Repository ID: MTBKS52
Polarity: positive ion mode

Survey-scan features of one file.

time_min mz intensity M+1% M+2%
0.85 131.053 4.6e1 - -
0.85 458.894 2.8e1 - -
0.86 252.975 6.5e1 - -
0.86 285.013 4.2e1 - -
0.89 564.214 6.9e1 - -
0.90 249.039 5.4e1 - -
0.93 364.060 6.3e1 - -
0.93 1067.312 6.3e1 - -
0.93 561.214 5.9e1 - -
0.93 134.046 5.6e1 - -
0.93 448.168 5.5e1 - -
0.93 112.050 5.2e1 - -
0.93 351.066 4.5e1 - -
0.93 175.114 4.1e1 - -
0.93 1190.420 3.6e1 - -
0.93 541.136 3.6e1 - -
0.93 115.038 3.1e1 - -
0.93 330.060 2.3e1 - -
0.94 337.086 6.9e1 - -
0.94 152.056 6.6e1 - -
0.94 1543.343 6.4e1 - -
0.94 189.038 2.0e1 - -
0.95 837.125 6.3e1 - -
0.95 805.175 5.3e1 - -
0.95 776.097 4.4e1 - -
0.95 367.107 4.3e1 - -
0.95 314.079 3.7e1 - -
0.96 860.121 4.5e1 - -
0.96 455.010 4.3e1 - -
0.96 115.042 1.7e1 - -
0.97 185.009 4.8e1 - -
0.98 241.155 3.4e1 - -
0.98 175.120 2.3e1 - -
0.98 141.018 2.3e1 - -
0.99 174.891 4.3e1 - -
0.99 318.907 2.8e1 - -
0.99 125.025 2.2e1 - -
1.00 416.873 5.4e1 - -
1.00 758.980 2.8e1 - -
1.00 143.035 2.7e1 - -
1.00 222.944 2.6e1 - -
1.01 455.103 3.0e1 - -
1.01 859.107 3.0e1 - -
1.01 636.965 1.9e1 - -
1.02 652.929 3.1e1 - -
1.02 116.068 2.5e1 - -
1.02 629.938 1.3e1 - -
1.03 463.061 2.7e1 - -
1.03 133.061 2.6e1 - -
1.03 836.134 1.4e1 - -
1.04 275.991 2.2e1 - -
1.04 490.171 2.0e1 - -
1.04 518.005 1.7e1 - -
1.05 599.006 1.4e1 - -
1.06 384.078 2.7e1 - -
1.07 165.059 1.7e1 - -
1.08 123.046 2.5e1 - -
1.08 116.072 1.7e1 - -
1.08 138.058 1.4e1 - -
1.11 219.028 1.7e1 - -
1.12 130.968 1.4e1 - -
1.12 147.073 2.4e1 - -
1.12 264.020 2.0e1 - -
1.13 205.951 2.7e1 - -
1.13 147.077 2.7e1 - -
1.13 113.964 2.1e1 - -
1.14 277.033 3.9e1 - -
1.14 543.122 1.6e1 - -
1.14 227.015 1.4e1 - -
1.16 165.056 1.9e1 - -
1.17 277.973 3.5e1 - -
1.17 275.989 3.2e1 - -
1.17 127.038 1.6e1 - -
1.18 111.038 1.3e1 - -
1.23 543.124 5.7e1 - -
1.23 543.132 5.6e1 - -
1.23 362.995 5.6e1 - -
1.23 276.118 5.5e1 - -
1.24 276.122 5.8e1 - -
1.24 325.044 4.4e1 - -
1.24 139.000 1.4e1 - -
1.25 147.080 1.9e1 - -
1.25 150.061 1.7e1 - -
1.25 189.038 1.5e1 - -
1.28 275.988 2.1e1 - -
1.29 396.028 2.5e1 - -
1.29 495.017 1.6e1 - -
1.29 165.054 1.5e1 - -
1.29 128.952 2.0e1 - -
1.30 277.106 5.2e1 - -
1.30 148.063 3.8e1 - -
1.32 152.056 6.0e1 - -
1.32 514.116 3.4e1 - -
1.32 145.965 1.6e1 - -
1.32 174.081 1.5e1 - -
1.33 460.200 3.7e1 - -
1.34 217.128 5.9e1 - -
1.34 136.063 5.5e1 - -
1.34 261.058 4.3e1 - -
1.34 101.025 1.6e1 - -
1.34 124.040 2.2e1 - -
1.34 130.086 1.5e1 - -
1.34 143.037 1.4e1 - -
1.35 185.006 6.7e1 - -
1.35 115.037 1.6e1 - -
1.36 111.008 1.7e1 - -
1.37 139.006 5.8e1 - -
1.37 202.952 1.4e1 - -
1.37 115.041 1.3e1 - -
1.39 129.017 4.6e1 - -
1.40 148.059 3.5e1 - -
1.40 247.039 2.4e1 - -
1.40 130.969 1.8e1 - -
1.41 128.955 2.1e1 - -
1.44 104.052 3.4e1 - -
1.45 141.957 2.7e1 - -
1.45 185.009 2.7e1 - -
1.45 158.962 2.3e1 - -
1.45 365.110 2.1e1 - -
1.45 348.067 5.9e1 22 -
1.45 113.966 1.8e1 - -
1.46 141.961 3.1e1 - -
1.46 175.027 2.2e1 - -
1.47 419.964 2.1e1 - -
1.50 222.063 6.7e1 - -
1.50 452.976 4.0e1 41 -
1.50 123.008 3.8e1 - -
1.50 463.981 2.8e1 - -
1.51 244.993 3.7e1 - -
1.51 148.060 3.0e1 - -
1.51 187.027 3.0e1 - -
1.51 216.016 1.4e1 - -
1.51 452.982 4.1e1 - -
1.51 189.126 3.0e1 - -
1.51 431.940 2.0e1 - -
1.51 347.981 1.4e1 - -
1.52 247.129 3.0e1 - -
1.52 409.014 2.8e1 - -
1.52 193.035 1.4e1 - -
1.53 111.010 6.2e1 - -
1.53 440.983 5.7e1 37 -
1.53 147.030 3.8e1 - -
1.53 277.033 2.3e1 - -
1.53 289.982 1.3e1 - -
1.54 230.993 6.1e1 - -
1.54 263.956 4.1e1 - -
1.54 335.940 2.6e1 - -
1.54 442.972 2.4e1 - -
1.54 589.067 1.6e1 - -
1.54 189.041 1.3e1 - -
1.55 157.014 4.5e1 - -
1.55 230.989 4.1e1 - -
1.55 291.958 1.6e1 - -
1.56 338.089 4.4e1 - -
1.56 568.134 2.5e1 - -
1.56 406.146 2.4e1 - -
1.56 140.007 1.5e1 - -
1.56 673.184 5.4e1 - -
1.56 229.156 5.0e1 - -
1.56 175.114 1.5e1 - -
1.56 246.146 1.4e1 - -
1.57 130.048 4.2e1 - -
1.58 544.121 2.9e1 - -
1.59 158.960 3.6e1 - -
1.62 130.970 3.2e1 - -
1.65 256.132 2.4e1 - -
1.67 228.969 3.0e1 - -
1.67 127.039 1.5e1 - -
1.69 381.075 1.4e1 - -
1.70 365.107 1.4e1 - -
1.74 141.960 5.4e1 - -
1.76 128.953 3.0e1 - -
1.76 143.958 1.6e1 - -
1.77 158.962 5.1e1 - -
1.78 139.004 1.9e1 - -
1.78 117.937 2.4e1 - -
1.80 121.066 2.1e1 - -
1.82 337.092 2.4e1 - -
1.83 130.051 5.4e1 - -
1.83 696.083 4.3e1 - -
1.83 313.574 1.5e1 - -
1.83 338.102 1.4e1 - -
1.83 323.080 5.2e1 - -
1.83 169.014 2.4e1 - -
1.84 128.956 2.8e1 - -
1.88 130.052 2.6e1 - -
1.89 205.035 2.7e1 - -
1.89 524.195 1.9e1 - -
1.89 484.115 5.8e1 21 -
1.89 308.085 4.3e1 - -
1.89 259.046 3.8e1 - -
1.89 217.953 3.3e1 - -
1.90 289.971 5.6e1 - -
1.90 119.049 5.5e1 - -
1.90 269.156 5.2e1 - -
1.90 355.070 4.6e1 - -
1.90 219.136 4.2e1 - -
1.90 290.982 2.5e1 - -
1.91 407.992 5.6e1 - -
1.91 152.056 2.6e1 - -
